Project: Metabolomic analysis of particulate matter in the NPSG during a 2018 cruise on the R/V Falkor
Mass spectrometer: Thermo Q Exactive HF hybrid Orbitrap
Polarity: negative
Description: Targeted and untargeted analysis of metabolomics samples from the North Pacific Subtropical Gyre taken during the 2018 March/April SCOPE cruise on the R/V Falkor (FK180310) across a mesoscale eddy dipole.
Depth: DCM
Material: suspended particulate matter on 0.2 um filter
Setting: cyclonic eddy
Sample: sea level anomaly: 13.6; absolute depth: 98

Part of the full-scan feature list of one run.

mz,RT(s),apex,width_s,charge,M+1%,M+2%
116.927,5,4.1e7,6,-,-,-
61.987,5,2.2e7,6,-,-,-
83.024,5,9.2e6,5,-,-,-
145.051,5,4.4e6,4,-,-,-
122.035,5,4.0e6,4,-,-,-
131.035,5,3.5e6,4,-,-,-
136.051,5,3.3e6,5,-,-,-
157.051,5,2.2e6,4,-,-,-
108.019,5,1.9e6,4,-,-,-
171.067,5,1.7e6,4,-,-,-
86.024,5,1.4e6,4,-,-,-
98.024,5,1.4e6,4,-,-,-
72.992,5,1.4e6,4,-,-,-
96.008,5,9.4e5,4,-,-,-
140.046,5,9.3e5,4,-,-,-
96.959,5,7.1e5,8,-,-,-
114.019,5,7.0e5,4,-,-,-
85.998,7,3.2e7,4,-,-,-
88.039,7,2.4e6,4,-,-,-
122.966,8,4.2e6,5,-,-,-
162.959,8,3.6e6,5,-,-,-
228.932,8,3.5e6,5,-,-,-
188.939,8,3.1e6,5,-,-,-
100.984,8,2.1e6,6,-,-,-
294.904,8,1.4e6,3,-,-,-
166.957,8,1.1e6,5,-,-,-
334.896,8,1.0e6,3,-,-,-
60.983,8,8.3e5,3,-,-,-
400.868,8,8.1e5,4,-,-,-
194.905,9,2.8e6,9,-,-,-
60.983,16,1.0e6,9,-,-,-
106.040,21,5.3e6,3,-,-,-
106.040,23,6.7e6,3,-,-,-
83.024,23,2.5e6,5,-,-,-
60.008,23,1.9e6,36,1,8,-
109.040,23,1.7e6,5,-,-,-
91.029,23,1.1e6,6,-,-,-
132.056,23,1.1e6,6,-,-,-
60.967,23,7.1e5,7,-,-,-
212.075,24,1.8e7,279,1,11,4
61.987,24,2.4e6,20,-,-,-
61.017,24,6.9e5,7,-,-,-
156.012,25,1.5e6,462,-,-,-
60.983,28,1.0e6,23,-,-,-
92.024,31,7.0e5,6,-,-,-
107.035,34,1.9e6,16,-,-,-
60.983,40,1.0e6,12,-,-,-
106.040,46,7.1e6,15,-,-,-
60.983,52,9.6e5,5,-,-,-
60.983,57,1.1e6,8,-,-,-
60.967,63,7.0e5,10,-,-,-
60.983,73,1.1e6,27,-,-,-
199.170,94,8.5e5,117,-,-,-
106.040,97,4.9e6,19,1,5,-
61.017,100,7.0e5,10,-,-,-
157.123,101,1.8e6,6,1,13,-
143.107,104,8.8e5,9,1,13,-
242.176,109,7.6e5,7,1,15,-
107.035,110,9.5e5,6,-,-,-
115.075,121,1.4e6,6,-,-,-
277.130,122,2.0e6,38,1,13,-
289.130,122,1.0e6,27,1,21,-
60.983,123,1.1e6,9,-,-,-
203.092,123,7.0e5,11,-,-,-
109.040,124,9.9e5,5,-,-,-
91.029,124,7.4e5,4,-,-,-
205.071,125,1.3e6,139,1,14,-
91.021,127,2.5e6,8,-,-,-
106.040,128,4.7e6,4,-,-,-
60.983,129,9.9e5,16,-,-,-
61.001,129,8.0e5,8,-,-,-
61.001,136,1.1e6,133,-,-,-
91.021,137,2.1e6,14,-,-,-
60.967,138,7.5e5,5,-,-,-
109.040,142,1.1e6,9,-,-,-
107.035,143,1.4e6,6,-,-,-
132.056,143,9.0e5,11,-,-,-
76.969,148,1.0e6,465,-,-,-
61.001,149,1.2e6,22,-,-,-
60.983,152,1.0e6,12,-,-,-
60.967,155,7.0e5,5,-,-,-
106.040,158,4.7e6,5,-,-,-
83.024,158,2.2e6,5,-,-,-
60.983,159,9.9e5,6,-,-,-
129.060,162,3.8e6,16,1,5,-
60.967,163,8.5e5,6,-,-,-
61.017,164,7.0e5,15,-,-,-
124.990,165,1.2e6,17,-,-,-
60.983,174,1.1e6,17,-,-,-
337.906,177,8.9e5,67,-,-,-
61.001,181,1.2e6,93,-,-,-
106.040,182,7.5e6,6,1,5,-
107.035,182,2.5e6,6,-,-,-
109.040,182,1.7e6,6,-,-,-
145.051,182,1.2e6,4,-,-,-
92.024,182,7.9e5,4,-,-,-
196.910,186,8.5e5,13,-,-,-
61.001,193,9.4e5,17,-,-,-
60.967,193,7.4e5,11,-,-,-
60.983,196,1.1e6,18,-,-,-
106.040,198,7.8e6,4,1,5,-
107.035,198,2.1e6,5,-,-,-
91.029,198,1.2e6,6,-,-,-
132.056,198,1.1e6,9,-,-,-
65.013,198,7.7e5,4,-,-,-
82.040,198,7.7e5,4,-,-,-
145.051,198,7.4e5,7,-,-,-
115.026,200,2.9e6,13,1,5,-
114.019,200,1.8e6,13,-,-,-
60.983,206,1.1e6,9,-,-,-
83.024,208,1.6e6,5,-,-,-
61.987,212,2.9e6,235,-,-,-
60.983,214,9.6e5,13,-,-,-
61.001,218,9.7e5,7,-,-,-
107.035,221,1.7e6,4,-,-,-
60.983,223,1.1e6,10,-,-,-
136.040,228,3.9e6,15,-,-,-
134.046,228,1.2e6,30,-,-,-
152.038,228,7.0e5,11,-,-,-
82.953,231,2.5e6,15,-,-,-
84.950,231,9.4e5,14,-,-,-
60.983,233,1.1e6,9,-,-,-
114.935,238,7.6e5,28,-,-,-
337.906,239,1.1e6,71,-,-,-
60.983,239,1.1e6,6,-,-,-
136.040,240,1.5e6,8,-,-,-
60.967,240,7.2e5,5,-,-,-
61.001,240,8.7e5,3,-,-,-
61.017,240,7.3e5,5,-,-,-
60.983,244,9.7e5,11,-,-,-
248.973,245,5.1e7,267,1,2,-
179.087,245,2.6e6,16,-,-,-
255.233,245,1.6e6,368,1,24,-
283.264,245,1.6e6,391,-,-,-
273.135,245,7.2e5,124,-,-,-
71.013,250,1.1e6,25,-,-,-
106.040,257,4.7e6,5,-,-,-
107.035,257,1.6e6,4,-,-,-
109.040,258,1.2e6,5,-,-,-
60.983,258,1.1e6,12,-,-,-
61.001,260,9.7e5,7,-,-,-
60.983,264,9.1e5,7,-,-,-
60.983,270,1.1e6,5,-,-,-
132.056,274,8.6e5,6,-,-,-
145.050,274,7.4e5,5,-,-,-
61.987,277,1.3e7,13,-,-,-
146.965,278,7.0e5,12,-,-,-
60.983,280,1.0e6,9,-,-,-
126.904,285,2.9e6,14,-,-,-
62.996,294,6.3e6,489,-,-,-
60.983,294,1.1e6,28,-,-,-
61.001,299,1.1e6,15,-,-,-
94.979,300,8.2e6,472,-,-,-
89.023,302,7.4e5,42,-,-,-
106.040,307,5.9e6,5,1,6,-
83.024,307,1.8e6,5,-,-,-
107.035,307,1.5e6,5,-,-,-
109.040,307,1.2e6,5,-,-,-
132.056,307,9.8e5,5,-,-,-
91.029,307,8.6e5,5,-,-,-
60.983,315,1.1e6,12,-,-,-
60.983,319,1.0e6,8,-,-,-
60.983,322,1.1e6,16,-,-,-
83.024,335,1.7e6,6,-,-,-
109.040,335,9.9e5,6,-,-,-
91.029,335,7.1e5,7,-,-,-
178.071,345,1.1e6,21,-,-,-
60.983,345,9.6e5,12,-,-,-
259.119,345,9.1e5,137,1,18,-
128.034,346,1.4e6,20,-,-,-
116.071,347,9.9e5,20,1,9,-
177.076,352,7.0e5,132,-,-,-
60.983,354,1.1e6,9,-,-,-
126.997,359,7.3e5,7,-,-,-
60.983,361,8.6e5,6,-,-,-
106.040,362,5.1e6,6,1,6,-
107.035,362,1.5e6,5,-,-,-
126.997,362,8.9e5,4,-,-,-
91.029,362,8.2e5,6,-,-,-
83.024,364,1.9e6,9,-,-,-
61.001,365,9.5e5,20,-,-,-
126.997,368,9.3e5,6,-,-,-
61.017,369,7.1e5,9,-,-,-
60.983,370,9.6e5,8,-,-,-
124.990,372,3.6e6,34,-,-,-
60.966,372,7.1e5,6,-,-,-
126.997,373,9.8e5,17,-,-,-
60.983,378,1.0e6,12,-,-,-
106.040,380,5.7e6,5,-,-,-
107.035,380,1.7e6,5,-,-,-
132.056,380,1.1e6,13,-,-,-
91.029,380,7.8e5,13,-,-,-
61.001,382,1.0e6,32,-,-,-
60.983,389,1.0e6,14,-,-,-
106.040,397,5.8e6,5,-,-,-
83.024,397,1.8e6,5,-,-,-
107.035,397,1.6e6,5,-,-,-
109.040,397,1.4e6,5,-,-,-
132.056,397,9.7e5,5,-,-,-
145.050,397,8.1e5,19,-,-,-
91.029,397,7.8e5,5,-,-,-
60.983,398,9.2e5,6,-,-,-
61.017,398,7.2e5,6,-,-,-
61.017,399,8.1e5,6,-,-,-
133.015,402,8.6e5,14,-,-,-
150.041,403,7.3e6,15,1,6,-
153.039,403,1.6e6,15,-,-,-
60.966,408,8.9e5,5,-,-,-
205.071,418,1.4e6,137,1,10,-
172.957,419,7.2e5,58,-,-,-
60.008,421,1.8e6,86,-,-,-
173.045,421,6.9e5,138,-,-,-
60.967,422,8.0e5,6,-,-,-
78.918,424,1.8e6,4,-,-,-
60.008,429,2.1e6,11,1,5,-
78.918,431,1.7e7,5,-,-,-
106.040,435,6.2e6,5,1,6,-
83.024,435,2.0e6,4,-,-,-
107.035,435,1.6e6,11,-,-,-
303.681,435,1.5e6,42,-,-,-
109.040,435,1.4e6,11,-,-,-
301.683,435,1.2e6,42,-,-,-
91.029,435,9.9e5,4,-,-,-
132.056,435,8.2e5,15,-,-,-
65.013,435,7.7e5,9,-,-,-
82.040,435,6.9e5,4,-,-,-
305.679,437,7.8e5,41,-,-,-
61.995,438,8.8e6,489,-,-,-
60.983,439,1.1e6,13,-,-,-
61.996,441,8.6e5,484,-,-,-
78.918,448,6.9e7,38,-,-,-
80.916,449,8.3e7,38,-,-,-
142.916,450,5.9e6,41,-,-,-
60.992,451,5.7e8,489,-,-,-
60.008,451,2.4e6,49,-,-,-
222.765,452,6.9e5,39,-,-,-
61.115,453,7.0e5,20,-,-,-
254.882,454,1.4e6,50,-,-,-
140.918,455,5.6e6,41,-,-,-
252.884,455,1.2e6,53,-,-,-
60.983,455,9.8e5,33,-,-,-
266.735,459,1.7e6,49,-,-,-
74.993,459,9.5e5,91,-,-,-
60.983,460,9.3e5,6,-,-,-
260.741,461,1.4e6,49,-,-,-
61.001,462,1.2e6,73,-,-,-
106.040,464,3.3e6,7,-,-,-
91.029,464,7.2e5,12,-,-,-
60.967,465,9.3e5,9,-,-,-
262.739,466,3.8e6,49,1,13,-
60.983,467,1.1e6,7,-,-,-
264.737,470,3.9e6,49,-,-,-
107.035,474,9.7e5,4,-,-,-
132.056,474,7.9e5,4,-,-,-
60.983,475,9.1e5,21,-,-,-
182.824,477,2.8e6,72,-,-,-
180.826,479,1.4e6,70,-,-,-
96.969,480,1.4e6,12,-,-,-
184.822,480,1.4e6,70,-,-,-
218.789,482,1.4e6,22,1,13,77
160.842,484,7.4e5,39,-,-,-
172.841,487,1.3e6,24,-,-,-
176.836,488,1.1e6,24,1,13,-
174.839,489,1.9e6,24,-,-,-
132.867,493,8.5e5,30,-,-,-
208.934,494,8.6e5,31,-,-,-
330.919,494,7.7e5,32,-,-,-
106.040,496,4.7e6,10,1,6,-
83.024,496,9.4e5,5,-,-,-
131.889,503,8.5e5,18,-,-,-
155.001,506,1.7e6,35,-,-,-
61.987,510,1.9e6,15,-,-,-
131.889,511,1.1e6,10,-,-,-
94.924,513,1.0e6,24,-,-,-
129.892,515,1.1e6,32,-,-,-
131.889,516,1.0e6,5,-,-,-
94.924,519,1.1e6,6,-,-,-
131.889,524,1.1e6,12,-,-,-
129.892,529,1.2e6,16,-,-,-
106.040,535,2.3e6,9,-,-,-
131.889,539,1.1e6,14,-,-,-
195.976,556,1.0e6,25,-,-,-
193.979,556,7.7e5,24,-,-,-
142.972,557,1.5e6,23,-,-,-
140.975,557,1.5e6,22,-,-,-
87.971,557,1.3e6,22,-,-,-
89.968,557,9.3e5,22,-,-,-
70.945,558,5.3e6,26,-,-,-
72.942,558,4.4e6,26,-,-,-
146.866,558,1.1e6,31,-,-,-
74.939,558,9.5e5,26,-,-,-
144.869,559,1.1e6,31,-,-,-
133.886,559,7.6e5,17,-,-,-
61.987,563,1.5e7,40,1,0,1
160.841,564,7.9e5,4,-,-,-
162.838,573,9.8e5,3,-,-,-
160.841,573,9.8e5,3,-,-,-
197.808,573,7.7e5,3,-,-,-
92.927,579,1.8e6,89,-,-,-
94.924,579,1.3e6,64,-,-,-
110.925,580,1.9e6,17,1,14,75
130.888,581,3.0e7,29,1,12,42
128.891,581,2.7e7,29,1,12,-
134.883,581,2.1e6,29,1,6,7
155.910,582,9.6e5,10,1,15,81
96.969,583,9.2e6,43,1,1,41
92.959,584,8.2e5,16,-,-,-
132.867,585,9.4e5,13,-,-,-
134.864,585,7.0e5,12,-,-,-
124.006,588,5.8e6,13,-,-,-
60.983,593,8.1e5,12,-,-,-
107.035,596,1.3e6,6,-,-,-
132.056,596,1.1e6,6,-,-,-
61.987,599,6.3e6,6,-,-,-
353.150,605,3.3e6,13,-,-,-
389.126,605,1.6e6,12,-,-,-
61.987,606,5.9e6,29,-,-,-
60.983,608,8.3e5,25,-,-,-
115.003,614,7.3e5,21,-,-,-
165.019,617,1.0e6,17,-,-,-
107.035,620,1.5e6,8,-,-,-
109.040,620,1.4e6,7,-,-,-
83.024,620,1.4e6,4,-,-,-
205.071,621,2.0e6,60,1,12,-
129.018,621,7.4e5,59,-,-,-
248.973,626,2.4e7,195,-,-,-
132.867,626,1.8e6,4,-,-,-
208.934,626,1.4e6,4,-,-,-
94.924,626,1.0e6,8,-,-,-
134.864,626,9.9e5,5,-,-,-
78.918,626,9.4e5,4,-,-,-
106.040,627,4.9e6,8,1,6,-
83.024,627,1.4e6,5,-,-,-
91.029,627,8.0e5,6,-,-,-
145.051,627,7.4e5,6,-,-,-
94.979,628,4.7e6,177,-,-,-
107.035,628,1.4e6,8,-,-,-
109.040,628,1.1e6,6,-,-,-
61.001,630,9.7e5,51,-,-,-
351.041,634,1.0e6,30,-,-,-
106.040,635,5.1e6,5,1,6,-
83.024,635,1.3e6,4,-,-,-
107.035,635,1.3e6,4,-,-,-
109.040,635,1.2e6,4,-,-,-
60.983,635,9.4e5,22,-,-,-
91.029,635,8.5e5,6,-,-,-
132.056,636,8.3e5,5,-,-,-
60.983,643,1.0e6,18,-,-,-
107.035,644,8.3e5,8,-,-,-
61.987,648,3.1e6,6,-,-,-
161.045,652,1.0e6,32,-,-,-
106.040,652,4.3e6,8,1,5,-
107.035,652,1.7e6,5,-,-,-
132.056,652,1.2e6,8,1,8,-
91.029,652,6.9e5,9,-,-,-
146.045,653,3.7e6,11,1,6,11
317.055,653,1.8e6,13,1,10,-
61.001,656,9.9e5,29,-,-,-
353.150,659,3.2e6,13,-,-,-
61.987,660,3.0e6,5,-,-,-
98.966,660,1.3e6,19,-,-,-
60.983,663,1.0e6,17,-,-,-
212.075,664,1.1e7,708,1,11,-
74.993,664,2.4e6,97,-,-,-
61.001,664,1.0e6,31,-,-,-
83.024,670,1.1e6,6,-,-,-
109.040,670,1.0e6,6,-,-,-
96.969,674,2.0e6,14,-,-,-
90.970,674,1.1e6,95,-,-,-
98.966,674,8.6e5,21,-,-,-
60.983,675,1.0e6,9,-,-,-
60.983,682,1.0e6,5,-,-,-
60.967,683,8.3e5,13,-,-,-
61.017,684,7.1e5,6,-,-,-
121.043,691,3.3e6,11,1,4,-
117.018,692,1.2e6,23,-,-,-
61.987,695,2.2e6,5,-,-,-
96.969,696,1.7e6,13,-,-,-
61.001,697,7.3e5,11,-,-,-
83.024,698,1.3e6,5,-,-,-
109.040,698,1.1e6,5,-,-,-
91.029,698,6.9e5,14,-,-,-
147.029,699,1.8e6,78,1,6,-
60.983,700,1.0e6,19,-,-,-
90.970,704,1.1e6,35,-,-,-
61.987,709,2.1e6,33,-,-,-
61.001,709,1.0e6,45,-,-,-
60.983,714,9.7e5,18,-,-,-
90.970,716,1.2e6,9,-,-,-
60.983,723,9.4e5,5,-,-,-
106.040,726,5.9e6,5,1,5,-
107.035,726,1.9e6,6,-,-,-
74.993,727,2.5e6,92,-,-,-
103.003,732,9.0e5,27,-,-,-
107.035,734,1.5e6,16,-,-,-
109.040,734,1.1e6,19,-,-,-
132.056,734,1.1e6,6,-,-,-
145.051,734,6.9e5,7,-,-,-
60.983,740,1.0e6,12,-,-,-
61.001,744,9.9e5,21,-,-,-
